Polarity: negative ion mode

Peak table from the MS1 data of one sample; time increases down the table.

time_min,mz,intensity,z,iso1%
17.70,1069.755,4.4e1,-,-
17.70,1352.003,3.5e1,1,79
17.70,1100.822,3.4e1,-,-
17.70,1059.797,2.8e1,-,-
17.70,1097.825,2.5e1,-,-
17.70,739.543,2.1e1,-,-
17.71,1225.905,6.1e1,-,-
17.71,1158.869,4.7e1,-,-
17.71,125.930,3.3e1,-,-
17.71,1160.854,2.8e1,-,-
17.71,804.564,2.6e1,-,-
17.72,787.567,5.7e1,-,-
17.72,860.592,4.2e1,-,-
17.72,941.742,3.1e1,-,-
17.72,759.620,4.4e1,-,-
17.72,1198.937,4.1e1,-,-
17.73,859.602,6.5e1,-,-
17.73,982.807,6.5e1,1,69
17.73,711.534,6.0e1,-,-
17.73,903.688,5.9e1,-,-
17.73,1132.850,5.3e1,-,-
17.73,796.408,4.5e1,-,-
17.73,807.645,3.9e1,-,-
17.73,1153.850,3.8e1,-,-
17.73,1177.862,3.7e1,-,-
17.73,1199.919,3.4e1,-,-
17.73,1113.832,2.9e1,-,-
17.73,1238.894,2.2e1,-,-
17.74,1239.920,6.0e1,-,-
17.74,1158.836,5.6e1,-,-
17.74,993.792,4.3e1,-,-
17.74,1019.779,4.0e1,-,-
17.74,1115.841,4.0e1,-,-
17.74,1338.016,3.8e1,-,-
17.74,900.691,3.6e1,-,-
17.74,782.454,3.3e1,-,-
17.74,780.424,2.6e1,-,-
17.74,759.432,2.3e1,-,-
17.74,1008.746,2.2e1,-,-
17.75,113.930,4.7e1,-,-
